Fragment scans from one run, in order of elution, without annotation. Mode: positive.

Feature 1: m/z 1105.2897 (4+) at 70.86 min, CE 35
#M/Z, rel_int %
1397.429, 100
1391.754, 44
1385.927, 15
1368.733, 18
1368.032, 16
1362.465, 11
1353.306, 10
1330.518, 99
1324.978, 40
1324.036, 9
1286.596, 23
1277.183, 12
1260.043, 8
1216.782, 7
1092.699, 7
1091.984, 7
1089.916, 14
1088.328, 16
1087.549, 12
1086.711, 19
1083.467, 9
1076.563, 8
1072.592, 34
1068.418, 10
1043.722, 7
1031.567, 11
1026.639, 9
998.076, 8

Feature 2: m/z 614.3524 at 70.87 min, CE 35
#M/Z, rel_int %
606.128, 11
604.813, 25
597.306, 43
596.349, 47
595.483, 100
584.722, 10
583.442, 10
582.532, 12
578.020, 21
568.631, 11
567.998, 18
567.373, 14
565.903, 10
560.085, 11
554.948, 11
554.304, 13
553.380, 20
540.595, 14
526.248, 19
522.878, 18
500.326, 13
494.300, 10
450.016, 26
444.208, 15
407.201, 15
406.216, 16
378.413, 15
313.280, 12

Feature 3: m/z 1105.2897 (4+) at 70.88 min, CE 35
#M/Z, rel_int %
1397.245, 100
1391.271, 38
1385.424, 29
1368.042, 11
1362.451, 20
1330.383, 54
1329.660, 42
1324.359, 37
1286.213, 23
1282.451, 11
1280.261, 9
1248.070, 16
1211.234, 13
1092.431, 9
1089.894, 10
1087.843, 11
1086.758, 9
1083.328, 9
1080.351, 10
1075.495, 11
1072.690, 23
1071.418, 11
1067.803, 9
1063.696, 11
1039.630, 13
997.586, 8
963.543, 10
942.634, 10

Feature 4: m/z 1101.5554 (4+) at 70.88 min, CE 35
#M/Z, rel_int %
1392.455, 100
1387.299, 7
1386.653, 23
1386.000, 5
1363.793, 16
1363.062, 10
1357.706, 9
1357.029, 3
1348.312, 4
1325.402, 87
1324.695, 10
1320.333, 6
1319.693, 24
1296.031, 3
1254.959, 7
1248.708, 6
1212.079, 6
1088.618, 6
1085.643, 4
1084.530, 6
1083.726, 5
1068.657, 3
1036.325, 4
1017.490, 5
994.389, 7
990.178, 3
939.580, 9
792.716, 3

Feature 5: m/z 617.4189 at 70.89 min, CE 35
#M/Z, rel_int %
600.486, 14
599.468, 40
582.618, 4
581.521, 10
563.448, 4
559.535, 4
526.430, 28
525.420, 100
511.517, 3
507.432, 4
459.378, 4
413.245, 2
401.365, 3
391.423, 4
373.444, 2
364.289, 6
287.230, 2
275.134, 2
247.236, 3
235.158, 2
233.098, 5
225.133, 5
223.141, 2
221.165, 14
209.192, 3
207.207, 3
203.140, 2
197.250, 3

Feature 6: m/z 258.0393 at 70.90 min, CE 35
#M/Z, rel_int %
251.049, 21
243.114, 9
242.216, 11
240.964, 8
240.191, 100
239.160, 93
236.075, 13
230.136, 26
229.205, 21
216.976, 45
216.082, 15
215.140, 6
214.183, 12
212.215, 15
203.090, 7
200.016, 9
199.162, 11
197.228, 13
195.231, 9
180.115, 6
179.186, 9
165.997, 8
157.143, 7
130.019, 14
128.891, 11
122.867, 7
94.983, 8
76.981, 9

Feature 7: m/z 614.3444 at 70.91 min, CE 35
#M/Z, rel_int %
605.793, 37
604.549, 17
597.444, 30
596.521, 70
595.617, 100
582.492, 21
576.083, 29
570.340, 39
568.219, 20
557.447, 12
555.953, 45
554.604, 24
553.249, 16
552.412, 13
542.311, 11
529.283, 14
524.107, 12
496.293, 15
461.800, 16
457.371, 16
451.476, 11
432.138, 13
406.162, 22
395.232, 18
381.288, 18
363.015, 15
302.188, 12
255.021, 17

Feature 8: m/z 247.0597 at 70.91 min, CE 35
#M/Z, rel_int %
233.026, 26
232.023, 100
216.985, 3

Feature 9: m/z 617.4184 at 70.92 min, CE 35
#M/Z, rel_int %
600.556, 21
599.483, 35
582.558, 6
581.447, 7
563.509, 5
526.457, 34
525.411, 100
511.363, 3
507.378, 3
472.359, 2
459.371, 3
431.290, 5
413.297, 3
391.221, 6
365.321, 3
364.281, 5
359.254, 2
333.351, 3
329.187, 2
299.367, 6
287.184, 3
247.179, 3
225.122, 5
221.148, 11
209.195, 4
207.153, 5
197.197, 3
181.207, 3

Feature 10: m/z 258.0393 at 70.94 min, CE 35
#M/Z, rel_int %
251.092, 44
246.153, 8
244.195, 7
243.271, 11
241.020, 7
240.109, 100
239.159, 47
230.150, 25
229.111, 22
227.196, 13
224.280, 7
222.012, 13
217.060, 58
216.057, 13
213.265, 10
212.119, 14
210.942, 13
202.160, 7
199.073, 8
198.150, 8
183.969, 10
180.017, 7
143.979, 11
143.167, 7
130.149, 6
129.125, 9
95.003, 7
76.935, 7

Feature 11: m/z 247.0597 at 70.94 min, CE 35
#M/Z, rel_int %
233.038, 21
232.018, 100
217.033, 3

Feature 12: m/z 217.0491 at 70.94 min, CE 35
#M/Z, rel_int %
203.112, 1
202.076, 43
199.209, 1
190.076, 2
188.984, 100
184.963, 2
173.093, 6
161.037, 16

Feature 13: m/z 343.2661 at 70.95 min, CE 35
#M/Z, rel_int %
325.293, 100
315.342, 1
307.371, 3
302.012, 1
283.292, 2
248.260, 1
247.233, 2
109.040, 1

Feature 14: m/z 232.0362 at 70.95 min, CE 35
#M/Z, rel_int %
216.997, 100

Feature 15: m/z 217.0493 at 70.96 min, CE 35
#M/Z, rel_int %
203.061, 1
202.006, 54
189.930, 3
189.006, 100
185.090, 2
173.066, 8
161.012, 16
117.028, 2

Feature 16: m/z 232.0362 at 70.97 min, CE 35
#M/Z, rel_int %
216.983, 100

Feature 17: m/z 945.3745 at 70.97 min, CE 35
#M/Z, rel_int %
927.470, 100
926.513, 46
909.663, 11
903.174, 13
891.265, 12
885.283, 9
827.415, 8
813.534, 26
811.899, 9
810.470, 7
805.370, 51
787.351, 16
784.176, 7
782.719, 14
764.693, 9
719.300, 10
715.836, 13
621.441, 9
597.375, 8
576.648, 10
557.600, 14
553.365, 8
520.303, 10
519.235, 77
475.047, 15
433.245, 9
271.250, 27
267.151, 7

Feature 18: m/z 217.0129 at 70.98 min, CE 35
#M/Z, rel_int %
202.111, 63
188.970, 100
173.069, 11
161.032, 13
144.972, 1
133.034, 1
115.019, 1
94.870, 1

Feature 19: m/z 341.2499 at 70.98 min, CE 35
#M/Z, rel_int %
323.238, 100
313.349, 1
312.738, 1
305.316, 3
299.311, 1
295.283, 1
247.212, 5
245.212, 2
231.134, 2
218.087, 2
217.112, 3
175.012, 1
161.061, 2
149.093, 2
146.999, 1
135.071, 4
121.035, 2
109.089, 2

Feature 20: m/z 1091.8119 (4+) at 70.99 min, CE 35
#M/Z, rel_int %
1336.322, 85
1279.913, 31
1270.565, 30
1109.673, 21
1105.362, 81
1082.871, 23
1075.374, 10
1074.054, 12
1073.381, 31
1064.813, 31
1062.544, 79
1059.532, 38
1058.741, 100
1047.737, 15
1034.336, 10
1028.084, 48
1006.759, 84
979.084, 25
962.704, 20
938.615, 11
929.610, 36
927.811, 12
898.571, 32
860.648, 23
775.727, 13
746.703, 18
692.253, 26
584.474, 13

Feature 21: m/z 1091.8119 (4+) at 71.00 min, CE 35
#M/Z, rel_int %
1074.454, 100
1073.171, 59
1063.565, 51
1055.281, 15
1047.597, 69
1010.639, 32
1001.361, 56
977.512, 41
952.753, 13
943.388, 21
927.735, 38
907.539, 47
889.368, 31
847.495, 55
835.466, 46
766.769, 62
749.587, 23
679.845, 11
621.454, 24
571.241, 34
392.267, 14

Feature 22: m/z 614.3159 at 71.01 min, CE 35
#M/Z, rel_int %
605.123, 11
603.152, 10
599.076, 19
596.416, 43
595.598, 100
590.674, 9
581.450, 14
570.418, 12
569.774, 21
556.473, 10
555.501, 9
554.330, 15
553.542, 10
533.189, 10
528.699, 11
513.378, 12
506.414, 14
490.976, 10
490.064, 10
479.519, 14
457.282, 9
406.316, 14
403.690, 17
367.841, 11
366.753, 10
329.017, 9
270.338, 22
269.300, 14

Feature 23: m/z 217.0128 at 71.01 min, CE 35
#M/Z, rel_int %
203.061, 1
201.968, 98
189.942, 1
188.999, 100
185.148, 2
173.046, 11
160.978, 16
117.077, 2
114.992, 1

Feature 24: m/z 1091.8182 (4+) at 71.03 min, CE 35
#M/Z, rel_int %
1655.984, 16
1397.572, 100
1373.186, 34
1362.537, 34
1315.730, 33
1314.653, 45
1192.098, 86
1154.537, 18
1147.551, 16
1074.225, 88
1063.927, 24
1048.109, 45
1005.988, 28
937.015, 13
929.180, 78
915.032, 19
876.475, 12
875.304, 25
830.498, 20
803.230, 10
797.586, 7
768.821, 18
745.599, 61
728.637, 13
584.502, 6
499.759, 12

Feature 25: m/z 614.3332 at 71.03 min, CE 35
#M/Z, rel_int %
598.737, 21
597.287, 22
596.398, 100
595.411, 98
594.136, 21
588.916, 19
582.448, 33
577.366, 24
573.095, 24
571.197, 28
569.610, 22
567.667, 43
554.319, 22
553.367, 23
551.226, 32
540.511, 26
524.412, 28
496.534, 35
491.199, 33
490.528, 54
481.485, 22
477.357, 23
449.367, 27
350.382, 30
318.171, 24
313.199, 20
307.146, 23
297.155, 28

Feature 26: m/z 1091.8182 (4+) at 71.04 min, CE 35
#M/Z, rel_int %
1953.062, 13
1831.751, 21
1419.827, 13
1411.586, 50
1392.717, 26
1364.881, 16
1362.893, 16
1357.782, 23
1324.737, 34
1313.883, 18
1221.285, 100
1215.425, 32
1143.247, 54
1075.511, 14
1066.154, 37
1062.740, 17
1059.047, 68
1054.539, 43
1036.175, 33
1023.198, 30
1022.323, 67
971.489, 22
866.002, 25
842.182, 42
838.365, 13
817.538, 17
806.781, 19
572.193, 21

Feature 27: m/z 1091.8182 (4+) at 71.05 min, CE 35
#M/Z, rel_int %
1225.795, 50
1135.386, 25
1081.061, 54
1074.324, 35
1073.518, 100
1027.637, 20
999.495, 45
957.475, 27
921.614, 42
892.456, 7
857.426, 23
784.546, 19
751.743, 25
745.593, 69
706.868, 14
529.162, 12
526.221, 31
447.269, 16
410.855, 28

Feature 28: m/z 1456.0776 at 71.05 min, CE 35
#M/Z, rel_int %
1438.239, 30
1338.006, 78
1336.019, 49
1270.500, 100
1209.950, 28
963.612, 51

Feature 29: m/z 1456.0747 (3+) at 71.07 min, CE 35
#M/Z, rel_int %
1826.602, 53
1677.902, 47
1601.190, 12
1498.068, 100
1437.620, 31
1393.975, 43
1344.874, 27
1270.851, 78
999.514, 32
899.300, 25
871.439, 31

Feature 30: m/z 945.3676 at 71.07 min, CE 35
#M/Z, rel_int %
927.665, 59
926.393, 41
909.375, 41
901.572, 13
883.504, 16
862.960, 17
850.768, 19
814.483, 9
813.161, 11
805.237, 44
801.690, 10
787.450, 9
783.959, 9
782.747, 12
769.461, 9
728.696, 9
697.725, 11
696.915, 11
691.013, 19
643.662, 12
635.833, 10
565.446, 16
557.356, 22
547.618, 10
519.224, 100
432.963, 11
327.084, 14
271.195, 63

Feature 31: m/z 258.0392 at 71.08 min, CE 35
#M/Z, rel_int %
251.748, 100
251.076, 51
247.126, 2
246.163, 7
243.987, 4
241.206, 26
240.098, 15
231.136, 13
230.269, 3
227.237, 4
218.069, 6
217.112, 5
216.084, 6
215.160, 4
214.047, 3
213.181, 3
203.148, 3
202.099, 3
199.184, 6
196.920, 2
187.231, 3
186.216, 3
185.023, 5
177.152, 3
175.114, 5
159.059, 2
130.036, 2
109.103, 3

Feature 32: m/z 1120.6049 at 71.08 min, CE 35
#M/Z, rel_int %
1102.725, 37
1101.979, 36
1100.450, 43
1098.703, 16
1097.748, 25
1095.714, 61
1069.562, 48
1066.900, 45
990.262, 46
986.447, 12
985.077, 14
972.409, 8
970.204, 11
962.606, 100
957.925, 26
938.260, 11
885.454, 18
796.711, 20
762.517, 16
724.717, 12
706.705, 10
401.024, 13

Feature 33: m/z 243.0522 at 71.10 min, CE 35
#M/Z, rel_int %
237.837, 6
236.077, 100
234.210, 1
231.291, 6
230.109, 4
227.908, 4
225.132, 5
224.121, 2
216.031, 14
211.974, 1
204.088, 1
202.032, 2
200.984, 3
198.945, 3
197.065, 1
188.026, 7
187.113, 2
171.939, 2
145.121, 2
84.998, 1

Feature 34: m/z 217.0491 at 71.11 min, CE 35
#M/Z, rel_int %
203.051, 100
201.979, 95
190.077, 41
188.952, 9
185.984, 1
174.066, 14
173.008, 12
162.079, 9
161.051, 4
146.116, 1
145.029, 1
143.139, 1
117.091, 2

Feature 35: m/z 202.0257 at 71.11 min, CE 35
#M/Z, rel_int %
173.980, 100
146.061, 3

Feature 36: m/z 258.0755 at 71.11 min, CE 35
#M/Z, rel_int %
250.963, 100
248.247, 4
247.048, 2
246.083, 8
243.986, 4
240.164, 19
239.167, 31
237.947, 2
236.953, 5
230.244, 9
229.226, 12
217.140, 8
215.227, 8
214.148, 4
213.260, 5
211.865, 2
210.983, 4
202.033, 5
197.138, 5
196.083, 3
186.851, 5
179.061, 6
175.044, 3
173.140, 5
161.114, 3
142.913, 7
94.989, 2
77.041, 4

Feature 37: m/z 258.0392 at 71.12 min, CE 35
#M/Z, rel_int %
252.054, 18
251.286, 100
250.007, 4
247.114, 3
246.092, 5
245.194, 3
244.069, 6
242.231, 1
241.081, 19
240.276, 9
238.262, 3
231.118, 4
230.116, 4
229.107, 4
227.134, 4
218.103, 3
217.032, 2
216.031, 2
215.101, 4
212.955, 5
212.246, 2
203.014, 3
199.242, 2
175.181, 2
173.925, 1
161.078, 2
142.982, 1
97.092, 2

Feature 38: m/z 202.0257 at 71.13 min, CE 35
#M/Z, rel_int %
174.026, 100
146.010, 3

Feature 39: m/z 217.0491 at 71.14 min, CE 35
#M/Z, rel_int %
203.013, 100
202.037, 89
190.036, 30
189.114, 7
174.115, 13
173.069, 11
162.137, 4
143.034, 1
118.016, 2
117.079, 2
115.090, 1

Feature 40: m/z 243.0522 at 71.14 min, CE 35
#M/Z, rel_int %
239.801, 1
235.957, 100
234.017, 2
231.160, 7
230.045, 8
229.212, 24
228.078, 3
226.207, 3
225.061, 6
221.959, 7
215.955, 11
214.946, 7
205.893, 5
202.132, 3
201.124, 1
187.939, 11
183.213, 2
173.118, 1

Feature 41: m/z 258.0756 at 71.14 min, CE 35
#M/Z, rel_int %
254.056, 3
250.932, 100
244.302, 3
243.178, 4
241.243, 4
240.129, 22
239.214, 35
238.037, 11
237.197, 24
232.123, 3
231.004, 6
230.093, 19
229.229, 16
217.110, 6
215.057, 5
212.990, 3
201.093, 3
185.044, 3
179.071, 5
169.002, 3
158.120, 4
157.184, 8
154.965, 3
147.042, 3
144.093, 4
123.009, 6
116.967, 4
76.975, 4

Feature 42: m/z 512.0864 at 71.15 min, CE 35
#M/Z, rel_int %
403.694, 1
389.150, 100

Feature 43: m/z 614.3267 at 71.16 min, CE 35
#M/Z, rel_int %
606.070, 14
599.512, 20
597.571, 23
596.492, 82
595.486, 100
582.998, 15
578.848, 16
570.291, 15
568.367, 25
554.706, 11
553.429, 13
540.281, 13
522.828, 13
490.285, 25
457.269, 14
434.502, 15
425.338, 19
418.298, 11
407.015, 13
405.767, 19
397.980, 25
382.679, 23
368.366, 39
366.759, 40
350.321, 28
349.423, 28
276.193, 13
227.158, 16

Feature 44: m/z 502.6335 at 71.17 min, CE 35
#M/Z, rel_int %
493.379, 3
488.095, 100
487.235, 6
485.272, 11
484.301, 28
476.825, 3
475.377, 4
473.173, 3
470.386, 5
460.927, 3
458.047, 3
456.090, 8
447.222, 4
443.513, 3
415.049, 3
394.350, 13
380.016, 3
379.201, 5
376.400, 3
369.957, 3
340.284, 4
309.323, 4
305.182, 2
287.030, 6
268.176, 4
256.172, 3
247.218, 3
198.971, 2

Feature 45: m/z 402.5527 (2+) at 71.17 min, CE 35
#M/Z, rel_int %
503.181, 4
487.834, 3
394.327, 4
393.411, 4
391.345, 5
390.541, 21
385.203, 8
384.259, 11
382.063, 100
379.317, 4
375.302, 3
374.218, 3
361.030, 11
359.058, 4
349.360, 3
343.318, 4
341.571, 2
340.332, 3
321.043, 2
304.536, 3
295.017, 4
293.966, 3
283.201, 2
279.959, 4
279.060, 7
247.090, 5
217.187, 9
216.566, 2

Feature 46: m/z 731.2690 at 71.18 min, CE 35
#M/Z, rel_int %
716.111, 8
713.325, 44
712.420, 45
710.824, 11
706.726, 15
695.482, 6
687.505, 12
669.661, 14
647.306, 6
632.999, 12
628.523, 7
608.058, 6
590.885, 10
589.703, 6
585.841, 6
581.102, 76
569.377, 24
568.401, 100
561.370, 8
554.343, 8
533.611, 8
531.135, 8
495.294, 11
486.486, 8
485.086, 8
474.318, 6
467.529, 15
445.705, 7

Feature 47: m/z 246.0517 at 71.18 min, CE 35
#M/Z, rel_int %
232.028, 100
231.061, 48
217.018, 3

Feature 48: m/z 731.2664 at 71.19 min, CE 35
#M/Z, rel_int %
713.451, 46
712.461, 30
706.832, 13
703.181, 8
697.539, 16
695.464, 10
694.494, 10
688.020, 17
677.395, 10
668.491, 13
657.539, 11
650.985, 9
619.806, 10
607.518, 13
600.668, 12
581.267, 36
574.571, 10
572.399, 9
571.192, 9
569.394, 34
568.378, 100
567.403, 12
529.287, 14
475.433, 8
467.479, 9
454.292, 15
439.397, 13
340.262, 9

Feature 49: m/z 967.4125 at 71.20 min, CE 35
#M/Z, rel_int %
960.636, 70
955.069, 54
949.723, 83
948.779, 85
935.541, 33
930.579, 44
911.561, 42
907.707, 45
904.917, 33
847.073, 28
823.486, 38
822.763, 26
820.678, 48
795.353, 100
790.361, 26
786.401, 29
772.122, 69
770.833, 40
751.670, 25
749.366, 32
703.502, 24
697.460, 30
695.161, 24
664.813, 30
623.225, 26
621.809, 57
588.578, 40
455.315, 27

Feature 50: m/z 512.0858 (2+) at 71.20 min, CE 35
#M/Z, rel_int %
494.309, 1
408.775, 1
403.609, 1
389.191, 100

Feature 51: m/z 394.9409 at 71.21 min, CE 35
#M/Z, rel_int %
386.029, 5
385.156, 3
379.937, 2
377.354, 100
376.389, 22
371.288, 1
367.392, 4
365.380, 1
354.168, 2
343.212, 2
337.318, 2
335.342, 4
324.735, 1
297.263, 1
294.976, 2
293.295, 2
291.154, 5
290.356, 2
286.835, 4
286.112, 5
272.176, 4
247.209, 3
227.224, 2
164.977, 2
156.085, 2
154.972, 3
147.038, 30
127.149, 3

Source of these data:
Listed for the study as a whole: Petroselinum crispum, blank sample
MS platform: LTQ-FT (Thermo Fisher Scientific)
Run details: organism: Petroselinum crispum; cultivar: Paramount; tissue: shoot
Study: LC-MS analysis of parsley
Repository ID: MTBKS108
